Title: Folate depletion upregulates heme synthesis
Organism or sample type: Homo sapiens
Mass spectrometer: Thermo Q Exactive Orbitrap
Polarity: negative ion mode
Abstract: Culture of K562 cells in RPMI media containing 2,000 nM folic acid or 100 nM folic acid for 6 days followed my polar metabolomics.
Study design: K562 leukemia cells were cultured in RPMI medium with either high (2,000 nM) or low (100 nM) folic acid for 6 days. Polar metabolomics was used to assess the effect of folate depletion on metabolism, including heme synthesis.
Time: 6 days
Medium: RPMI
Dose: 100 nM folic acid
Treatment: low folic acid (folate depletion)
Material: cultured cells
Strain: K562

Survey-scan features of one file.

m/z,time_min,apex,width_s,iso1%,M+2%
770.574,1.68,8.0e4,19,-,-
91.287,1.68,7.3e4,19,-,-
854.596,1.68,7.2e4,15,-,-
329.248,1.70,1.5e5,13,29,-
671.466,1.70,1.4e5,17,49,-
426.968,1.71,6.7e5,9,10,5
265.147,1.71,6.2e5,10,12,5
297.153,1.71,6.1e5,10,16,4
336.327,1.71,3.9e5,13,29,-
327.233,1.71,2.8e5,11,23,-
303.233,1.71,1.9e5,13,21,-
758.574,1.71,1.5e5,19,45,-
725.514,1.71,8.1e4,15,55,-
388.155,1.73,9.5e4,13,34,-
735.532,1.75,8.9e4,19,68,-
367.285,1.75,7.6e4,10,-,-
279.127,1.77,1.2e5,9,-,-
763.565,1.79,7.0e5,24,41,-
253.217,1.79,1.9e5,13,-,-
761.550,1.79,1.6e5,22,47,-
482.175,1.79,1.1e5,9,28,-
616.473,1.79,1.1e5,25,45,-
297.243,1.79,1.1e5,13,18,-
281.142,1.79,1.0e5,6,-,-
355.067,1.79,9.4e4,30,-,-
279.233,1.79,8.6e4,13,-,-
301.217,1.79,8.2e4,12,-,-
267.233,1.79,7.7e4,13,-,-
297.061,1.80,7.4e5,8,15,-
327.036,1.80,3.2e5,10,16,-
599.321,1.80,8.9e4,18,52,-
345.083,1.82,5.1e5,9,12,-
227.201,1.82,4.8e5,12,-,-
199.170,1.82,3.5e5,17,-,-
241.217,1.82,2.4e5,13,-,-
239.059,1.82,2.0e5,18,-,-
223.028,1.82,1.4e5,11,-,-
480.309,1.82,1.2e5,19,33,-
555.111,1.82,1.2e5,10,29,-
402.067,1.82,1.1e5,12,-,-
528.272,1.82,1.0e5,13,31,-
297.025,1.82,1.0e5,11,-,-
427.087,1.82,8.0e4,8,-,-
309.172,1.82,8.0e4,15,-,-
584.357,1.84,5.8e5,19,33,5
368.062,1.84,4.9e5,18,19,-
299.041,1.84,4.7e5,9,11,-
413.072,1.84,4.3e5,8,13,-
400.052,1.84,1.4e5,9,-,-
399.057,1.84,1.4e5,15,-,-
628.327,1.84,1.3e5,15,36,-
457.236,1.84,9.5e4,16,-,-
488.104,1.84,9.5e4,11,-,-
309.025,1.84,8.6e4,12,-,-
630.343,1.84,8.5e4,17,42,-
329.051,1.86,5.5e5,12,16,-
257.066,1.86,2.5e5,9,-,-
478.293,1.86,1.5e5,17,-,-
469.062,1.86,1.5e5,9,-,-
242.043,1.86,1.4e5,6,-,-
308.041,1.86,1.2e5,16,-,-
460.109,1.86,9.9e4,10,-,-
474.089,1.86,8.1e4,11,-,-
236.096,1.86,8.1e4,8,-,-
164.084,1.86,8.0e4,15,-,-
167.036,1.86,7.8e4,13,-,-
403.088,1.86,7.7e4,12,-,-
328.013,1.88,2.1e5,9,-,-
435.252,1.88,1.6e5,19,32,-
426.067,1.88,1.4e5,15,-,-
343.067,1.88,1.3e5,16,-,-
582.341,1.89,4.4e5,17,29,-
382.078,1.89,3.9e5,12,12,-
211.134,1.89,1.3e5,13,-,-
437.267,1.89,1.3e5,19,40,-
604.326,1.89,1.2e5,17,32,-
308.077,1.89,1.0e5,22,-,-
336.073,1.89,7.5e4,13,-,-
454.099,1.89,7.4e4,12,-,-
282.025,1.91,5.0e5,10,15,-
361.041,1.91,1.5e5,10,-,-
351.083,1.91,1.0e5,29,-,-
498.289,1.93,6.8e5,11,26,-
242.030,1.93,6.1e5,7,12,-
311.060,1.93,5.0e5,7,10,-
324.072,1.93,4.2e5,16,16,-
185.155,1.93,3.7e5,11,-,-
409.236,1.93,2.3e5,17,25,-
318.083,1.93,1.8e5,9,-,-
255.014,1.93,1.7e5,11,-,-
333.046,1.93,1.5e5,10,-,-
363.057,1.93,1.3e5,9,-,-
442.099,1.93,1.2e5,22,-,-
221.154,1.93,1.1e5,26,-,-
270.207,1.93,1.0e5,9,-,-
211.061,1.93,1.0e5,9,-,-
436.283,1.93,9.3e4,15,-,-
366.083,1.93,9.0e4,12,-,-
282.207,1.93,8.1e4,9,-,-
385.041,1.93,8.1e4,17,-,-
